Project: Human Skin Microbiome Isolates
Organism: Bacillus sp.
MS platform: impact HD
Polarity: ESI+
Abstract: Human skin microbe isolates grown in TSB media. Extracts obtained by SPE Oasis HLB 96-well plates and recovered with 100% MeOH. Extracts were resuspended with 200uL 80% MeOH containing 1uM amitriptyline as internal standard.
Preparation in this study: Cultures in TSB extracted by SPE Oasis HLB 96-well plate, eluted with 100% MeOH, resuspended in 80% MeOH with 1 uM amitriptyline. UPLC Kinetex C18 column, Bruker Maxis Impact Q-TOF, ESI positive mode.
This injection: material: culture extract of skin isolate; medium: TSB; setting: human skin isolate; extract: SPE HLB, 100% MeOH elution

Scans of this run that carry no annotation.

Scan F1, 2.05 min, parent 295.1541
peak_mz | Abund
136.053 | 100
119.026 | 24
91.027 | 16
164.073 | 8
137.057 | 8
231.097 | 4
120.029 | 3
121.042 | 3
132.935 | 3
92.031 | 3
109.041 | 3

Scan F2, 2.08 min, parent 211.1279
peak_mz | Abund
138.105 | 100
154.053 | 100
211.128 | 97
70.036 | 94
114.068 | 60
98.034 | 57
183.131 | 26
86.069 | 18
155.133 | 18
123.000 | 16
153.044 | 16
155.057 | 12
72.016 | 11
127.061 | 11
137.050 | 11
134.999 | 10
125.048 | 10
104.987 | 9
194.097 | 9
83.033 | 8
112.002 | 8
134.038 | 8

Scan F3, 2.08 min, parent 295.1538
peak_mz | Abund
136.053 | 100
91.028 | 28
119.025 | 24
164.074 | 8
137.057 | 6
231.096 | 5

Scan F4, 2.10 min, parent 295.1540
peak_mz | Abund
136.053 | 100
119.026 | 25
91.027 | 23
137.057 | 8
164.072 | 5
175.069 | 5
110.046 | 4
130.979 | 4
231.098 | 3
120.058 | 3

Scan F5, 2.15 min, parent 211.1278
peak_mz | Abund
154.053 | 100
70.036 | 76
138.106 | 76
211.128 | 74
98.034 | 45
114.068 | 44
183.131 | 44
155.133 | 27
86.069 | 25
135.001 | 18
104.988 | 14
137.048 | 14
110.036 | 13
153.045 | 13
127.063 | 13
116.988 | 11
132.933 | 9
71.040 | 8
155.055 | 7
166.102 | 7
125.048 | 7
150.945 | 6

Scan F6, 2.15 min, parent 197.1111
peak_mz | Abund
154.053 | 100
124.088 | 58
98.949 | 35
98.034 | 34
169.114 | 30
70.035 | 27
197.109 | 26
132.934 | 26
116.961 | 16
150.949 | 14
124.997 | 13
100.050 | 11
137.050 | 8
153.044 | 7
72.052 | 7
84.052 | 7
72.909 | 6
155.060 | 6
148.991 | 6
152.987 | 6
147.000 | 6
125.049 | 5

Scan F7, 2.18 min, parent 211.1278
peak_mz | Abund
154.053 | 100
138.106 | 92
70.036 | 68
211.127 | 67
114.067 | 39
183.130 | 30
98.034 | 29
123.001 | 19
127.063 | 17
110.036 | 15
86.069 | 14
166.103 | 10
104.988 | 9
125.047 | 8
135.002 | 8
155.134 | 7
92.993 | 7
153.047 | 7
126.102 | 6
139.112 | 6
149.020 | 6
72.014 | 6

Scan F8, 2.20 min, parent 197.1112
peak_mz | Abund
154.053 | 100
70.036 | 67
124.089 | 58
98.949 | 42
98.034 | 38
132.936 | 37
150.948 | 36
197.111 | 24
169.115 | 24
116.962 | 22
153.046 | 20
100.049 | 17
124.995 | 16
134.974 | 12
72.052 | 12
141.116 | 11
112.002 | 11
106.983 | 8
114.926 | 8
155.054 | 8
103.026 | 8
111.959 | 6

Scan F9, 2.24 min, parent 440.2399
peak_mz | Abund
127.064 | 100
155.061 | 92
244.115 | 73
187.089 | 72
169.114 | 69
171.058 | 52
212.087 | 50
70.036 | 49
143.095 | 32
120.057 | 29
143.060 | 29
86.033 | 28
129.080 | 26
211.128 | 25
173.073 | 25
197.109 | 23
440.244 | 23
86.069 | 20
196.044 | 19
167.064 | 19
116.046 | 17
170.118 | 16

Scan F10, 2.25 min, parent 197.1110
peak_mz | Abund
154.052 | 100
70.035 | 47
124.088 | 31
98.949 | 27
132.936 | 26
197.113 | 25
98.033 | 22
116.961 | 21
150.947 | 19
169.114 | 19
153.044 | 19
137.049 | 16
72.052 | 13
155.060 | 11
100.049 | 10
134.974 | 9
141.119 | 9
72.909 | 8
120.056 | 8
126.054 | 8
127.064 | 7
84.054 | 7

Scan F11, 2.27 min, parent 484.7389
peak_mz | Abund
171.058 | 100
244.115 | 70
341.174 | 65
143.096 | 65
399.683 | 63
86.033 | 62
127.064 | 49
217.118 | 44
155.060 | 43
86.069 | 35
129.079 | 34
400.184 | 31
245.115 | 31
143.059 | 31
315.148 | 30
189.068 | 28
70.036 | 23
120.058 | 20
171.093 | 19
268.117 | 18
187.091 | 17
147.056 | 16

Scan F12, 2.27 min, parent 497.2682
peak_mz | Abund
230.098 | 100
155.060 | 61
127.063 | 53
70.036 | 30
171.058 | 23
212.122 | 23
213.071 | 20
115.062 | 20
129.079 | 19
231.103 | 18
156.063 | 13
86.033 | 11
86.069 | 11
226.105 | 10
133.039 | 9
189.070 | 8
244.116 | 8
269.150 | 8
169.114 | 8
143.097 | 7
128.067 | 7
268.117 | 6

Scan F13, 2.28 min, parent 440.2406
peak_mz | Abund
155.060 | 100
187.089 | 91
70.036 | 90
127.064 | 78
244.115 | 73
169.114 | 73
171.057 | 53
212.087 | 47
143.060 | 44
129.079 | 40
120.057 | 33
115.062 | 26
211.127 | 25
189.068 | 23
167.063 | 22
86.069 | 22
86.032 | 21
143.096 | 21
197.109 | 20
226.104 | 18
440.242 | 17
141.080 | 16

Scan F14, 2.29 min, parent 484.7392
peak_mz | Abund
171.057 | 100
244.115 | 81
341.173 | 66
143.096 | 65
399.684 | 52
143.059 | 51
120.058 | 49
217.117 | 49
86.033 | 46
315.146 | 42
127.063 | 41
245.113 | 41
129.080 | 40
155.061 | 39
70.036 | 39
86.069 | 22
226.104 | 22
171.095 | 21
400.186 | 21
84.053 | 19
266.118 | 19
115.062 | 18

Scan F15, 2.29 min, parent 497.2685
peak_mz | Abund
230.098 | 100
155.061 | 71
127.064 | 54
70.036 | 28
171.056 | 25
213.069 | 15
231.103 | 14
115.062 | 12
156.063 | 12
86.033 | 12
86.069 | 12
143.059 | 11
212.122 | 11
129.079 | 11
269.146 | 8
169.077 | 7
143.095 | 7
120.057 | 7
244.113 | 7
133.038 | 6
159.058 | 6
173.072 | 6

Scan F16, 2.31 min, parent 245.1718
peak_mz | Abund
86.069 | 100
120.057 | 36
154.053 | 29
70.036 | 21
69.040 | 15
84.054 | 13
103.029 | 10
98.034 | 10
110.046 | 9
84.017 | 7
132.077 | 6
172.092 | 6
197.078 | 6
195.094 | 6
181.077 | 6
130.978 | 5
148.988 | 5
125.045 | 5
217.117 | 4
136.052 | 4
130.043 | 4
112.003 | 4

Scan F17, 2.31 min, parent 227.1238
peak_mz | Abund
181.078 | 100
125.048 | 50
153.082 | 12
158.077 | 7
70.035 | 6
86.069 | 5
124.996 | 5
130.979 | 4
182.081 | 4
168.062 | 4
135.001 | 4
143.052 | 4
153.118 | 4
124.089 | 3

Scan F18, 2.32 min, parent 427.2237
peak_mz | Abund
171.057 | 100
143.060 | 60
86.033 | 46
155.061 | 31
425.206 | 29
363.193 | 23
115.062 | 22
70.036 | 19
255.130 | 19
127.064 | 19
129.079 | 19
120.057 | 18
101.045 | 17
284.148 | 16
175.102 | 16
312.157 | 14
217.102 | 12
129.042 | 11
329.181 | 11
86.069 | 10
212.124 | 10
189.070 | 10

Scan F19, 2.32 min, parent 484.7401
peak_mz | Abund
244.115 | 100
171.057 | 88
341.173 | 87
127.064 | 75
217.118 | 73
129.079 | 71
245.115 | 60
120.056 | 53
70.036 | 48
143.060 | 46
155.062 | 45
86.032 | 39
115.062 | 38
86.068 | 35
147.056 | 34
143.096 | 33
226.104 | 33
315.147 | 30
171.094 | 28
124.016 | 23
189.070 | 23
268.119 | 23

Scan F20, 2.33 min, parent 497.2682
peak_mz | Abund
155.061 | 100
230.098 | 96
127.064 | 90
171.057 | 65
70.036 | 47
129.079 | 37
143.060 | 31
115.062 | 29
213.071 | 28
143.095 | 26
86.033 | 25
226.140 | 22
120.057 | 20
231.102 | 20
187.090 | 19
86.069 | 18
169.114 | 18
189.068 | 18
183.130 | 17
129.043 | 17
156.060 | 17
133.039 | 16

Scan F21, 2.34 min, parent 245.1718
peak_mz | Abund
86.069 | 100
120.057 | 53
154.053 | 36
110.048 | 16
69.041 | 14
70.035 | 12
98.950 | 10
98.033 | 9
121.061 | 8
103.028 | 7
153.046 | 6
195.095 | 6
181.082 | 5
82.037 | 5
217.111 | 5
194.111 | 5
228.088 | 5
125.048 | 4
156.054 | 4
113.006 | 4
84.054 | 4
170.038 | 4

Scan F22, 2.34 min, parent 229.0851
peak_mz | Abund
181.078 | 100
125.048 | 47
153.081 | 10
183.073 | 6
182.081 | 6
158.076 | 5
70.036 | 5
143.052 | 4
84.017 | 3
124.996 | 3
126.050 | 3
135.000 | 3

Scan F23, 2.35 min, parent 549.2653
peak_mz | Abund
226.103 | 100
209.075 | 72
115.062 | 70
181.078 | 57
171.057 | 57
155.060 | 42
127.063 | 40
143.060 | 32
70.036 | 32
129.079 | 29
198.106 | 26
324.147 | 23
341.171 | 22
227.103 | 20
189.069 | 20
86.033 | 19
323.160 | 17
120.056 | 15
210.077 | 15
187.089 | 14
229.103 | 14
268.115 | 12

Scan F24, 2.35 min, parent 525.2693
peak_mz | Abund
357.168 | 100
523.284 | 90
187.090 | 85
495.289 | 53
420.255 | 51
238.104 | 44
155.061 | 40
171.057 | 34
448.250 | 28
127.064 | 27
244.116 | 25
153.081 | 23
210.108 | 22
143.061 | 18
358.171 | 17
129.080 | 17
286.163 | 17
70.036 | 16
496.291 | 14
183.130 | 14
421.259 | 14
86.033 | 13

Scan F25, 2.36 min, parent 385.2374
peak_mz | Abund
173.073 | 100
116.046 | 64
185.147 | 24
86.069 | 21
70.036 | 10
174.077 | 9
72.052 | 9
127.064 | 8
213.144 | 8
155.061 | 7
286.164 | 5
86.033 | 5
120.058 | 4
117.049 | 4
143.096 | 4
129.080 | 4
115.063 | 4
110.046 | 3
186.152 | 3

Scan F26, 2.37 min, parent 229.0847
peak_mz | Abund
181.078 | 100
183.073 | 50
125.048 | 47
153.081 | 13
182.080 | 5
70.035 | 4
184.078 | 3
115.030 | 3

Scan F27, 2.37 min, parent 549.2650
peak_mz | Abund
226.103 | 100
209.076 | 65
181.078 | 63
115.062 | 59
171.057 | 49
155.061 | 48
127.064 | 40
70.036 | 39
198.106 | 33
129.079 | 30
143.060 | 26
189.070 | 23
324.146 | 21
341.174 | 19
227.106 | 18
286.129 | 16
86.033 | 16
229.104 | 14
549.264 | 12
120.057 | 11
86.069 | 11
244.116 | 11

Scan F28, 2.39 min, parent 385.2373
peak_mz | Abund
173.073 | 100
116.047 | 68
185.146 | 27
86.069 | 22
174.076 | 10
213.143 | 9
72.052 | 9
127.064 | 8
70.036 | 7
155.061 | 5
117.050 | 4
186.150 | 4
286.163 | 4
129.079 | 4
84.053 | 3
296.148 | 3
167.063 | 3

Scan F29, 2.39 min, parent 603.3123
peak_mz | Abund
244.115 | 100
197.111 | 20
147.055 | 19
603.312 | 19
245.118 | 14
169.114 | 14
136.053 | 10
407.186 | 8
227.088 | 7
70.036 | 7
233.114 | 6
261.110 | 6
504.241 | 6
155.062 | 5
171.058 | 5
198.113 | 4
127.063 | 4
360.181 | 4
457.238 | 4
189.069 | 4
143.060 | 3
130.028 | 3

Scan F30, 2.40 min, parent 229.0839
peak_mz | Abund
183.073 | 100
181.079 | 34
125.048 | 19
184.078 | 9
115.030 | 9
229.081 | 5
142.043 | 5
153.082 | 4
168.049 | 3

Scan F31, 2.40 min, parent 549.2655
peak_mz | Abund
226.103 | 100
171.057 | 91
155.060 | 80
115.062 | 75
127.063 | 68
143.060 | 64
70.035 | 57
181.079 | 54
209.076 | 53
86.033 | 45
129.079 | 41
189.068 | 36
120.058 | 30
286.128 | 27
198.106 | 26
242.101 | 25
86.069 | 23
212.123 | 21
341.172 | 20
323.160 | 20
183.130 | 19
188.086 | 16

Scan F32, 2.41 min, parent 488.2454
peak_mz | Abund
244.114 | 100
171.057 | 77
120.057 | 73
341.172 | 72
70.036 | 64
127.064 | 54
217.117 | 46
155.060 | 44
143.061 | 39
245.116 | 38
129.079 | 37
147.056 | 33
86.033 | 32
86.069 | 31
342.173 | 29
143.096 | 28
115.063 | 21
116.045 | 16
226.103 | 13
169.077 | 13
268.124 | 13
189.069 | 13

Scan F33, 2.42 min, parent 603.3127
peak_mz | Abund
244.115 | 100
147.055 | 19
197.111 | 18
603.313 | 17
245.118 | 15
169.114 | 14
136.053 | 10
407.186 | 8
233.114 | 7
70.036 | 7
227.087 | 7
261.110 | 6
504.243 | 6
360.183 | 4
127.063 | 3
171.058 | 3
130.027 | 3

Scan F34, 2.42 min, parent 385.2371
peak_mz | Abund
173.073 | 100
116.046 | 63
185.146 | 32
86.069 | 19
244.151 | 11
70.036 | 10
72.052 | 10
174.077 | 9
127.063 | 9
195.059 | 8
143.097 | 6
213.143 | 6
155.061 | 6
117.050 | 5
167.063 | 5
129.080 | 5
86.033 | 4
286.166 | 4
147.091 | 4
217.117 | 4
296.149 | 4
120.057 | 4

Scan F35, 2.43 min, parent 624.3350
peak_mz | Abund
622.029 | 100
540.004 | 13
454.225 | 8
477.985 | 5
558.014 | 4

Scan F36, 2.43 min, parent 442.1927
peak_mz | Abund
127.064 | 100
155.061 | 98
279.121 | 91
70.036 | 86
171.057 | 71
136.053 | 61
129.079 | 51
143.059 | 47
86.069 | 36
86.033 | 30
226.138 | 30
115.062 | 29
187.090 | 27
268.117 | 25
233.114 | 22
280.123 | 22
173.075 | 21
183.130 | 19
175.099 | 19
120.057 | 19
189.070 | 18
110.047 | 18

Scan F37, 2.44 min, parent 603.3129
peak_mz | Abund
244.115 | 100
147.055 | 20
197.111 | 19
603.312 | 17
169.114 | 15
245.118 | 14
136.053 | 11
407.185 | 9
233.114 | 8
70.036 | 6
261.111 | 6
227.087 | 6
504.241 | 5
130.027 | 4
360.184 | 4
198.113 | 3

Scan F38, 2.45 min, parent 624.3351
peak_mz | Abund
622.028 | 100
540.004 | 13
454.225 | 6
477.985 | 5
558.015 | 4

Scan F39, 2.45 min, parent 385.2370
peak_mz | Abund
173.073 | 100
116.046 | 76
185.146 | 40
86.069 | 39
70.036 | 30
110.047 | 21
120.057 | 19
244.150 | 18
127.064 | 18
129.080 | 17
72.052 | 16
155.061 | 13
143.060 | 12
84.053 | 11
86.032 | 11
84.017 | 11
171.058 | 11
174.077 | 10
167.062 | 10
213.144 | 8
181.080 | 8
115.061 | 8

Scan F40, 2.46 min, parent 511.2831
peak_mz | Abund
155.061 | 100
127.064 | 62
187.090 | 35
171.057 | 28
70.036 | 26
244.115 | 26
183.131 | 22
143.060 | 16
414.230 | 15
86.033 | 14
129.079 | 13
250.141 | 12
120.057 | 11
325.174 | 10
189.069 | 10
156.063 | 10
143.096 | 9
226.102 | 9
226.139 | 9
244.152 | 9
511.284 | 8
115.062 | 8

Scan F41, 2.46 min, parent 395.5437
peak_mz | Abund
143.096 | 100
171.130 | 75
86.069 | 73
175.100 | 63
171.057 | 55
120.057 | 52
86.032 | 46
115.063 | 45
72.052 | 45
129.079 | 40
143.059 | 38
70.036 | 36
110.046 | 32
155.061 | 32
112.062 | 28
127.063 | 26
361.179 | 23
116.048 | 23
226.103 | 23
158.072 | 21
181.079 | 21
300.110 | 20

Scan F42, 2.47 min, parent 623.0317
peak_mz | Abund
540.004 | 100
623.031 | 88
477.985 | 37
558.015 | 31
475.989 | 22
393.964 | 22
455.983 | 21
454.225 | 17
413.971 | 15
415.966 | 15
331.944 | 13
541.005 | 10
351.952 | 8
289.932 | 7
155.061 | 6
457.979 | 6
187.090 | 6
357.168 | 6
290.916 | 5
127.064 | 5
329.948 | 5
171.058 | 5

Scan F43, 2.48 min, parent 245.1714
peak_mz | Abund
86.069 | 100
120.056 | 42
227.070 | 23
154.052 | 17
70.036 | 11
103.029 | 11
110.048 | 8
123.002 | 7
121.059 | 6
84.053 | 6
184.061 | 5
98.950 | 5
199.071 | 4
139.038 | 4
166.047 | 4
194.113 | 4
98.033 | 4
153.045 | 4
175.100 | 4
167.029 | 4
172.093 | 4
87.073 | 4

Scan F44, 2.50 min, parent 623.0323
peak_mz | Abund
540.004 | 100
623.031 | 82
477.985 | 40
558.014 | 35
393.964 | 25
475.989 | 22
455.983 | 20
413.971 | 17
415.966 | 14
331.945 | 14
541.007 | 10
351.951 | 9
457.979 | 7
289.931 | 7
454.224 | 6
155.061 | 6
353.948 | 6
171.057 | 5
373.956 | 5
290.916 | 5
287.936 | 5
127.064 | 5

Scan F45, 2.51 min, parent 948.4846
peak_mz | Abund
948.483 | 100
553.259 | 66
778.375 | 23
610.283 | 18
554.262 | 17
663.348 | 14
286.128 | 13
779.377 | 10
493.269 | 9
835.400 | 8
155.061 | 8
268.117 | 7
611.281 | 6
456.205 | 6
189.069 | 6
555.263 | 5
396.215 | 5
283.129 | 5
368.221 | 4
465.275 | 4
760.403 | 4
664.347 | 4

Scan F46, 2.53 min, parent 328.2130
peak_mz | Abund
229.139 | 100
70.036 | 42
169.114 | 16
230.143 | 10
72.052 | 7
183.132 | 5
197.111 | 5
120.058 | 5
129.080 | 4
110.047 | 4

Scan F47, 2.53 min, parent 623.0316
peak_mz | Abund
540.004 | 100
623.031 | 82
477.985 | 37
558.015 | 32
393.963 | 23
475.990 | 22
455.983 | 20
415.966 | 14
331.944 | 13
413.970 | 13
541.006 | 9
351.951 | 8
289.931 | 7
457.978 | 6
171.057 | 6
373.958 | 5
287.936 | 5
291.928 | 5
353.947 | 5
395.960 | 5
333.941 | 4
290.916 | 4

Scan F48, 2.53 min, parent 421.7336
peak_mz | Abund
171.130 | 100
171.057 | 51
175.100 | 42
130.979 | 39
199.127 | 39
86.069 | 37
129.079 | 32
72.052 | 31
256.152 | 29
86.033 | 27
143.060 | 27
148.991 | 26
143.096 | 26
300.107 | 26
120.057 | 25
70.036 | 25
172.133 | 16
226.102 | 16
158.073 | 16
155.061 | 14
115.062 | 13
127.063 | 13

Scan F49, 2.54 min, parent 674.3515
peak_mz | Abund
244.115 | 100
504.242 | 17
233.114 | 14
245.118 | 13
147.055 | 12
261.110 | 8
505.244 | 5
155.061 | 5
268.153 | 5
407.186 | 4
227.087 | 4
171.057 | 4
70.036 | 4
127.064 | 3
143.096 | 3

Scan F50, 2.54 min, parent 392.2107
peak_mz | Abund
279.121 | 100
70.036 | 48
86.069 | 32
115.062 | 23
226.102 | 22
169.113 | 22
129.080 | 20
372.217 | 20
120.058 | 20
127.064 | 20
257.148 | 18
155.062 | 17
84.053 | 16
258.133 | 15
198.107 | 15
171.059 | 14
280.125 | 13
190.104 | 13
136.053 | 13
141.080 | 13
72.051 | 11
240.120 | 9

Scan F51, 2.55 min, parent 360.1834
peak_mz | Abund
217.117 | 100
120.057 | 83
263.126 | 79
70.036 | 78
116.046 | 52
218.120 | 12
264.129 | 9
245.113 | 8
121.060 | 7
360.184 | 6
71.039 | 6
129.079 | 5
126.031 | 4
98.034 | 4
148.054 | 3
86.033 | 3
155.061 | 3
86.070 | 3
117.050 | 3

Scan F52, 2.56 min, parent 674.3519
peak_mz | Abund
244.115 | 100
504.240 | 16
245.118 | 14
233.114 | 14
147.055 | 12
155.061 | 9
127.063 | 8
261.111 | 8
70.036 | 7
171.057 | 7
189.070 | 6
177.084 | 5
187.090 | 5
505.246 | 5
227.087 | 5
120.057 | 4
268.152 | 4
506.239 | 4
407.185 | 4
129.080 | 4
372.217 | 4
143.097 | 3

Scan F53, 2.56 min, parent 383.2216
peak_mz | Abund
127.064 | 100
155.061 | 98
70.036 | 18
215.123 | 18
116.046 | 7
156.064 | 7
128.066 | 6
183.131 | 6
86.069 | 6
240.156 | 5
272.148 | 5
120.057 | 4

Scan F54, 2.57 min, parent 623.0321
peak_mz | Abund
540.004 | 100
623.032 | 85
477.986 | 35
558.015 | 30
393.964 | 22
475.990 | 20
455.982 | 19
217.102 | 18
413.971 | 14
415.966 | 13
411.254 | 13
331.944 | 12
197.111 | 10
312.182 | 10
541.007 | 10
351.952 | 8
318.156 | 8
289.932 | 7
457.978 | 7
211.128 | 7
171.057 | 6
169.114 | 6

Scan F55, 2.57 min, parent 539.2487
peak_mz | Abund
279.121 | 100
233.113 | 39
70.036 | 20
280.125 | 19
136.053 | 15
171.057 | 15
155.061 | 13
261.109 | 13
127.063 | 11
129.080 | 9
115.062 | 8
86.033 | 8
120.057 | 7
86.069 | 7
234.117 | 7
143.060 | 7
189.068 | 5
442.191 | 5
143.097 | 4
226.101 | 4
242.101 | 4
187.091 | 3

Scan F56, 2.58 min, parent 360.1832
peak_mz | Abund
217.118 | 100
120.057 | 91
70.036 | 66
116.046 | 58
263.126 | 48
218.121 | 11
245.114 | 9
121.060 | 8
264.129 | 6
148.055 | 4
117.049 | 4
360.182 | 4
71.039 | 3
103.029 | 3
98.034 | 3

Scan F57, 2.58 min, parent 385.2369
peak_mz | Abund
127.063 | 100
155.061 | 89
215.123 | 32
70.036 | 24
86.069 | 10
116.047 | 9
272.148 | 9
128.067 | 7
169.113 | 7
156.064 | 6
183.131 | 5
120.056 | 5
216.126 | 4
240.155 | 4
129.079 | 3

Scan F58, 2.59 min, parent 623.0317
peak_mz | Abund
540.004 | 100
623.032 | 85
477.985 | 38
558.015 | 34
393.964 | 22
475.990 | 20
455.983 | 19
415.967 | 15
413.971 | 14
331.945 | 11
541.008 | 9
351.952 | 9
289.932 | 7
217.103 | 6
457.978 | 5
411.255 | 5
353.946 | 5
269.924 | 5
312.181 | 5
373.957 | 4
171.057 | 4
197.111 | 4

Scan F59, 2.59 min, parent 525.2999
peak_mz | Abund
155.061 | 100
127.063 | 58
215.123 | 56
272.148 | 33
171.057 | 26
129.080 | 21
70.036 | 19
226.141 | 15
169.114 | 15
525.299 | 14
311.161 | 13
143.059 | 13
236.125 | 12
86.069 | 12
120.057 | 11
156.064 | 10
254.137 | 10
86.032 | 10
189.069 | 9
242.098 | 7
115.063 | 7
216.126 | 7

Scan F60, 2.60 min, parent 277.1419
peak_mz | Abund
136.053 | 100
107.024 | 70
120.057 | 22
70.036 | 21
171.094 | 19
91.027 | 19
204.121 | 19
119.026 | 15
121.041 | 13
86.069 | 12
211.127 | 12
114.067 | 11
183.130 | 10
169.115 | 9
84.053 | 9
137.057 | 8
98.950 | 8
103.030 | 7
126.067 | 6
148.055 | 6
135.045 | 6
147.055 | 6
